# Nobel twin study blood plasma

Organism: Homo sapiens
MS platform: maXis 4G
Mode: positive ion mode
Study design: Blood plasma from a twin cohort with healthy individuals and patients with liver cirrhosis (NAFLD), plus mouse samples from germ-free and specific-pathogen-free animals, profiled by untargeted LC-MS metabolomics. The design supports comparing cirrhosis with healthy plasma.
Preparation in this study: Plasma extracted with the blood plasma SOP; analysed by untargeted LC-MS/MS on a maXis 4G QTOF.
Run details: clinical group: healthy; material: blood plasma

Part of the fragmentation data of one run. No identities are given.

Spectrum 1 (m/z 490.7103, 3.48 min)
strong (>30%): 490.7112
medium (5-30%): 90.8695 110.0693 196.0661 274.8888 339.2898 342.7137 352.0945 354.1153 400.9528 427.6502 434.6703 435.1699 475.6658 475.7042 476.1948
weak (<5%): 130.0650 141.0791 147.9266 174.9507 243.1793 251.1396 268.1961 272.9625 290.1598 337.0844 346.1762 348.0932 352.9344 373.0513 373.0917 419.7744 449.7729 456.0513 457.2191 476.1007

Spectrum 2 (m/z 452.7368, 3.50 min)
strong (>30%): 263.1393
medium (5-30%): 120.0804 192.1108 254.1588 264.1433 302.1463 321.6682 350.1661 351.1774 356.2054 361.1895 361.6930 370.1968 408.2313 444.2354 452.7411
weak (<5%): 155.0789 237.1343 312.6700 370.7000 443.7291

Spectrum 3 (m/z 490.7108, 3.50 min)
strong (>30%): 490.7078
medium (5-30%): 110.0706 111.0750 130.0592 150.0926 156.0827 164.0144 169.0187 184.0041 185.1296 191.0664 202.1036 218.2378 280.1580 283.9747 285.0905 289.0312 292.7003 297.0598 326.1005 337.1997 356.2636 365.1793 379.0624 387.3314 393.1055 393.6853 410.1631 419.0978 420.0982 425.2080 434.6809 476.1061 482.1849 488.1060 488.1442

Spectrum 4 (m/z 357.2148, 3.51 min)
strong (>30%): 216.1230 250.1539 357.2148
medium (5-30%): 99.0450 115.0403 123.1159 143.0938 145.0511 156.1028 159.0647 202.1065 263.1685
weak (<5%): 81.0730 184.1326 324.2171

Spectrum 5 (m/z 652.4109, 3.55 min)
strong (>30%): 104.1100 121.0877 177.1149 184.0747 265.1668 351.1423 388.8210 412.7914 491.2504 635.3776 652.4094
medium (5-30%): 89.0588 90.0620 115.0777 131.0740 168.9591 203.0008 232.0660 276.9444 295.0939 308.9741 336.9412 337.1234 364.0053 387.9632 392.9825 424.0534 542.0301 548.5947 566.9742 595.6619 596.3198 603.2033 617.6883 620.0265 636.3945

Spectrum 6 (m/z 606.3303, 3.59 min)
strong (>30%): 606.3325
medium (5-30%): 110.0716 159.0884 182.0802 225.1697 361.6903 366.6787 407.2503 475.7384 484.2406 485.2435 531.7772 532.2805
weak (<5%): 128.0691 140.9861 160.0732 167.0704 170.0560 226.1818 233.1441 245.1818 246.1889 254.1984 273.1483 286.9938 313.1762 361.0143 362.1902 382.2306 405.2094 479.1560 541.2868 541.8094 565.3331 578.9078 597.3339

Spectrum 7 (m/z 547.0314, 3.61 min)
strong (>30%): 86.0959 263.1357 488.5581 539.5900 539.9263 540.2539
medium (5-30%): 110.0745 127.0849 155.0826 157.1057 185.0909 213.0881 225.1289 230.1019 240.1463 257.1736 268.1405 279.0286 310.1364 350.1519 364.1832 393.2005 410.2585 452.5552 455.2623 466.2216 488.2289 488.8925 489.2406 492.2221 523.2222 526.9871 527.7335 528.2433 540.3667 540.5923

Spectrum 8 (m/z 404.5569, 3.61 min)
strong (>30%): 86.0955 132.1021 159.0900
medium (5-30%): 81.0428 100.1109 124.0850 130.0674 131.0677 133.1033 147.1152 157.1801 163.0912 170.0584 179.0261 202.9599 211.0872 225.1663 236.1236 247.0882 253.1597 257.0894 267.0922 269.0186 276.1372 283.0917 296.9665 298.0596 301.0939 323.1756 334.9977 349.7124 361.6861 381.7576 386.1043

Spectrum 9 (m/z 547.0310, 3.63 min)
strong (>30%): 86.0979 155.0847 157.1064 196.9239 228.1380 229.1211 230.1172 236.0647 238.1579 247.1389 252.1334 263.1389 267.1607 268.1417 300.1981 311.1124 325.1101 333.2024 334.1126 344.1567 362.2173 367.2604 368.1138 464.2086 488.2335 488.5764 488.8966 492.2453 511.6125 526.8711 532.2943 539.3438 539.6006 539.9127 540.2553 540.3570

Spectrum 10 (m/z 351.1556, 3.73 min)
strong (>30%): 351.1576
medium (5-30%): 117.0001 130.9995 149.0693 158.1058 162.0889 163.0892 164.0966 175.0876 187.0894 188.0741 190.0721 190.0901 191.0795 205.0948 207.1073 231.1166 247.0665 256.9686 271.1361 315.1626
weak (<5%): 83.0483 119.0725 127.0376 130.8595 137.0731 148.9014 157.1096 159.0431 189.0978 216.9231 216.9710 242.1071 265.1922 268.8318 271.0494

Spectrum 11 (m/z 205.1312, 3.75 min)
strong (>30%): 205.1332
medium (5-30%): 84.9577 125.0319 144.0793 144.9935 145.0330 149.0248 163.1162 164.1080 169.0880 178.1184 179.0521 180.9877 181.0155 183.0107 196.1241 203.0838
weak (<5%): 194.9945

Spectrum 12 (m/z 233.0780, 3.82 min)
strong (>30%): 233.0800
medium (5-30%): 84.9592 90.9025 115.0781 125.9789 132.8869 132.9627 139.0755 150.9363 151.0764 151.1024 153.9547 158.1041 160.9885 163.0264 171.0785 177.1300 185.0223 188.0106 190.9683 192.0781 193.0022 193.0730 197.0459 199.0629 212.7563 213.1153 215.1301 215.2125
weak (<5%): 152.9373

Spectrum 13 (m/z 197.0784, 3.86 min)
strong (>30%): 197.0796
medium (5-30%): 80.9507 83.0154 108.0542 127.0368 133.0620 134.9402 161.0955 167.0359 185.1191
weak (<5%): 111.0788 115.9630 121.0991 149.0435 154.1200 179.0900

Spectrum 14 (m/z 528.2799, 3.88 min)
strong (>30%): 86.0963 132.1005
medium (5-30%): 87.0996 110.0679 130.0630 133.1042 159.0888 166.0624 167.0593 178.1331 223.1534 234.1230 245.1888 246.1100 251.1494 252.1544 296.1513 306.1183 397.6830 406.1862 406.7004 407.1870 437.2297 448.7315 454.2231 462.7372 463.2388 519.2685
weak (<5%): 103.0586 179.1032 233.1369 285.2262 387.0458 439.2215 445.2253 528.2837

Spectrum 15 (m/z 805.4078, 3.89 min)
strong (>30%): 805.4091
medium (5-30%): 130.0737 149.1313 156.0380 159.0790 169.0784 173.1284 189.0815 203.0493 203.1061 251.1497 268.1638 269.0479 295.1371 314.1403 319.2404 327.2104 329.1674 339.1218 341.1794 351.0634 375.1625 386.1092 502.0127 516.8914 556.5253 563.3033 605.7034 610.3220 631.1875 709.2869 719.2522 742.8070 787.9504 802.6156 802.7942

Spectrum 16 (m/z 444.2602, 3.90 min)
strong (>30%): 444.2554
medium (5-30%): 95.0608 104.1077 110.0691 111.0705 115.0378 133.0585 136.0725 143.0811 144.0778 157.9395 179.0729 184.0715 184.9310 202.9555 207.0778 216.1148 217.1276 226.9838 227.1221 229.1430 230.1297 236.0566 240.1442 267.0625 288.1068 314.1708 345.1436 360.1236 360.9015 378.8449 388.1999 402.2926 409.7660 435.6847 441.2380

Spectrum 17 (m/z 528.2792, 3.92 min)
strong (>30%): 86.0967 132.1027 296.1500
medium (5-30%): 87.1006 143.0841 151.0302 167.0643 188.0972 194.0913 207.0965 209.0709 233.1311 234.1284 245.1805 266.0782 301.1544 319.1447 324.1430 342.9421 350.1643 352.1409 354.1714 380.1975 391.2065 406.7052 414.0217 428.2169 437.2245 453.7299 454.7403 489.1766 498.1342 507.5231 510.1309 519.5029 519.7624

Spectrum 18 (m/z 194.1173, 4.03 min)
strong (>30%): 194.1202
medium (5-30%): 92.9032 98.9725 101.9971 116.9981 128.0517 128.9843 135.0445 138.0664 149.0531 154.9925 159.0222 170.9735 189.0015 190.9553

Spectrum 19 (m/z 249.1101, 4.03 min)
strong (>30%): 113.0948 126.1026 129.0575 149.0969 161.0246 161.9625 166.9116 179.0431 179.0738 181.0834 195.0245 202.0813 206.0896 207.0714 208.1452 218.9883 221.9997 223.2160 231.0235 241.0994

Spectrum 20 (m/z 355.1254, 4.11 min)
strong (>30%): 323.1010
medium (5-30%): 102.0919 109.1049 119.0881 121.0623 139.0685 163.0993 171.0987 176.9862 183.0893 185.0431 185.0969 199.1378 202.8447 209.1497 229.0550 235.0637 241.0744 241.1340 243.0836 243.1742 254.0884 271.1108 279.1102 283.0168 287.1419 293.0942 294.9689 295.1235 308.8982 312.1062 313.1100 313.9651 324.1040 349.1880 353.2094

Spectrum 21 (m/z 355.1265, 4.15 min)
strong (>30%): 323.1013 355.1277
medium (5-30%): 104.0929 123.0458 130.0654 173.1400 201.1278 276.1707 279.1058 297.1207 308.0012 323.0519 324.1031 330.0599 341.0979
weak (<5%): 106.0736 127.0214 201.0571 226.0378 250.1105 274.0583 280.1100 289.1714 289.8853 295.0751 320.0896 353.1252 353.1992

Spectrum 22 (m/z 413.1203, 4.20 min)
strong (>30%): 196.1133 253.1370 411.1921 413.1182
medium (5-30%): 97.0602 120.0774 130.0652 155.0856 156.0992 190.0473 206.0850 209.0902 217.0169 228.0346 229.0980 231.0529 237.0515 251.0597 262.0405 265.0292 271.1072 278.8846 286.9577 295.1910 316.0744 318.0447 320.0855 323.1233 327.1445 349.1441 354.0755 356.1340 366.1098 366.1707 371.1598 406.9316

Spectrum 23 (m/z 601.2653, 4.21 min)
strong (>30%): 227.1169 255.1117 301.1208 301.1495 302.1177 601.2692
medium (5-30%): 86.0957 120.0836 136.0682 137.0697 149.1305 181.0730 184.0711 201.1273 202.1322 207.0275 207.8239 226.1032 229.0173 256.1134 279.0848 282.8204 286.1279 295.1424 299.7206 331.2286 348.9525 364.1190 401.7243 408.2347 419.3010 475.7305 478.1049 512.9630 529.0104 545.7910

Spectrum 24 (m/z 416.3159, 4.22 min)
strong (>30%): 416.3162
medium (5-30%): 299.1376
weak (<5%): 107.0463 120.0127 145.0989 169.0955 205.0937 206.1910 211.1253 218.0347 225.1048 227.1044 232.0784 234.0506 239.2502 240.1296 241.1051 243.8796 247.0459 253.1149 269.9767 271.0324 271.1394 273.0146 285.1161 293.9575 297.1398 300.1464 329.0772 331.2397 342.2823 344.2910 349.1372 351.1057 351.1264 391.0494

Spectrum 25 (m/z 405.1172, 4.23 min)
strong (>30%): 229.0860
medium (5-30%): 105.0321 151.0369 230.0909

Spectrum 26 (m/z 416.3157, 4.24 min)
strong (>30%): 416.3168
medium (5-30%): 299.1389
weak (<5%): 98.0969 181.0873 211.1230 222.1107 225.1017 239.1159 240.1220 254.1189 271.1462 300.1401 342.2781

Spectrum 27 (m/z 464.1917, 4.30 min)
strong (>30%): 203.0715 288.1618 464.1951
medium (5-30%): 137.0590 162.0567 204.0709 227.1454 271.1049 283.0644 287.0338 289.1638 290.1703 306.2239 333.0069
weak (<5%): 85.0271 123.0791 130.0517 161.0567 170.9815 175.0713 187.9780 199.0249 201.1232 227.0940 231.1205 243.1085 246.0845 250.9582 272.9645 291.1155 361.1710 374.2960 384.2086 461.8180 462.2190

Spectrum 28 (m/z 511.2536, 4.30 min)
strong (>30%): 110.0727 253.1964 271.2018 299.1999 317.2093 335.2200 511.2532
medium (5-30%): 86.0971 132.0732 145.1063 152.9061 173.1302 189.1301 198.9972 203.0602 234.1058 239.0998 244.9986 245.0524 257.1518 263.1447 269.1093 300.1926 301.2045 305.0560 323.0674 332.1847 336.2219 337.1756 342.0841 365.9781 399.1607 448.9741 473.2245 509.2954 509.4947

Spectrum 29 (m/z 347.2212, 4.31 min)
strong (>30%): 255.1137 347.2212
medium (5-30%): 83.0226 85.0624 95.0846 102.0919 125.0006 132.0811 137.0427 140.0770 147.0783 149.1308 155.9971 176.9740 184.0772 187.0583 192.0871 197.0763 201.0736 203.1421 213.1161 229.1143 241.1604 242.1072 251.0688 253.1533 256.1107 268.0790 269.1295 283.2011 301.1192 302.1247 307.1355 329.2077 343.0638 345.1305

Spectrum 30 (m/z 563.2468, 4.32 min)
strong (>30%): 199.0176 387.2163 563.2491
medium (5-30%): 127.0052 171.0756 175.1168 184.0782 189.1626 207.0903 209.0367 209.1279 222.0163 240.1252 281.0990 293.0286 305.0925 313.0414 330.2063 335.0870 343.1009 349.9857 364.1038 390.8912 397.0178 410.1741 417.1074 428.2292 433.9729 434.9401 440.1772 494.2454 511.1495 512.0375 526.6891 560.8109 561.3217

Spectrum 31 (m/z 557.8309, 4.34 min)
strong (>30%): 89.0600 95.0833 133.0860 134.1005 141.1026 142.9371 155.0864 160.0374 210.1150 218.0442 219.9750 241.0459 243.1497 266.9570 271.1982 312.1389 318.0453 319.2368 325.1176 348.2204 365.2283 386.2239 390.1071 395.1742 401.0099 405.0676 416.9089 432.1599 437.0968 441.2708 460.4910 495.0930 513.0790 538.3109 547.8464 549.3180

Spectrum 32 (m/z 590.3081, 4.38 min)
strong (>30%): 104.1067 184.0736 574.2863 590.3131
medium (5-30%): 86.0971 121.0935 148.9011 149.0470 153.0619 161.0949 199.0766 221.1154 234.0310 249.0888 259.1120 270.0929 289.2193 291.1519 304.9785 343.1624 383.2018 406.9844 411.1197 415.0048 416.2217 467.0684 473.5173 489.9373 503.2369 522.0726 524.2181 531.6552 534.2557 541.0102 563.0332 570.2894

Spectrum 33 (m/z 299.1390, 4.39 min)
strong (>30%): 299.1420
medium (5-30%): 76.0362 85.0284 121.0942 137.0190 158.1324 159.0050 165.0904 168.0871 171.0867 174.0291 177.1611 180.0760 183.0705 187.0375 188.0382 190.9853 191.1074 192.1115 192.8761 196.0918 206.9839 208.1100 210.0806 212.9478 217.1957 225.1025 226.1070 233.0686 240.1278 240.9657 241.1165 254.1128 267.0171 267.1671 297.2206

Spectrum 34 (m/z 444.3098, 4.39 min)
strong (>30%): 444.3118
medium (5-30%): 271.1442 299.1381 370.2735
weak (<5%): 116.0427 122.0957 126.1296 131.0860 139.0706 176.1170 186.0998 195.0907 196.0983 206.1906 207.2001 218.0686 221.1127 222.1034 225.0658 235.1427 240.1233 243.1098 269.1394 272.1464 290.0798 300.1371 301.1324 305.1458 309.9147 323.2295 342.2407 349.1266 357.0428 371.2721 426.1686 441.2744

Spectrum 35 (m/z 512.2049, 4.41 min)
strong (>30%): 494.2008 495.2022 512.1999
medium (5-30%): 104.0882 119.0827 148.0799 151.0904 155.0808 163.1105 192.1394 224.0961 238.1095 269.0820 271.1455 284.0813 284.9605 297.2133 315.2210 316.1789 319.2328 322.1567 333.2486 334.2033 335.2010 339.2212 350.0905 365.0883 378.9928 406.1823 418.9478 422.1605 431.1756 448.1776 466.1962 466.5405 476.1688

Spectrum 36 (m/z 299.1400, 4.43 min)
strong (>30%): 299.1401
medium (5-30%): 113.0802 142.0770 144.0835 144.0994 147.1226 158.0771 177.0128 184.1197 185.0410 185.1159 186.0870 197.1127 205.1004 207.0920 211.0873 211.1185 213.1393 222.0795 224.0903 225.1056 226.0773 226.0966 229.0685 238.1128 239.8676 253.1399 254.1178 257.1229 269.0973 271.1421 278.9971 283.2661 294.1287
weak (<5%): 227.0981 255.1142

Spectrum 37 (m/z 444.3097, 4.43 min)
strong (>30%): 385.1888 444.3098
medium (5-30%): 83.0224 86.0972 125.0048 148.9898 150.0185 156.0647 168.0671 171.0316 184.0763 191.1196 198.1347 214.0666 216.1355 233.1154 250.9378 255.1108 266.9807 299.1440 300.9631 301.1244 309.1177 312.1974 317.0386 343.1490 356.1037 364.2137 372.1802 381.6805 386.1918 389.1895 399.4017 403.1985 409.9622 426.5036

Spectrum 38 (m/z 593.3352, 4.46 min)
strong (>30%): 104.1068 184.0724 343.1647 344.1675 593.3369
medium (5-30%): 89.0605 108.9950 133.0846 136.0764 155.0952 174.9859 177.1115 188.1533 204.0671 225.1390 232.1272 239.1739 249.0295 269.1351 271.1453 288.9293 298.9734 307.1431 339.4088 340.1812 341.1443 345.1789 404.1314 419.0858 430.0271 505.2458 506.2666 507.2952 573.3749 576.3245 590.3320

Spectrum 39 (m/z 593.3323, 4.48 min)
strong (>30%): 184.0728 343.1691 344.1728 574.3181 593.3347
medium (5-30%): 86.0948 104.1099 115.0840 133.0891 151.0371 164.0792 176.9910 177.1095 201.1308 213.1341 239.1173 285.1524 321.0082 345.1693 365.2040 380.9997 389.9763 397.0718 417.3067 421.1687 437.0423 453.9500 470.2722 484.9026 557.9669 568.2797 572.3015 574.2817 576.3207 590.3182 591.3235

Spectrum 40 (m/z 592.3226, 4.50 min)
strong (>30%): 104.1059 166.0853 184.0709 343.1690 344.1695 345.1807 470.2633 592.3289
medium (5-30%): 84.0824 120.0900 121.0987 130.0871 186.1072 250.0474 271.1533 272.1472 283.1286 285.1599 335.0140 339.0788 344.2010 375.9586 376.9688 377.2240 398.0875 471.2688 479.2599 517.0377 522.9605 527.1300 531.1528 556.2926 574.3036 575.3069 576.3284 590.3078
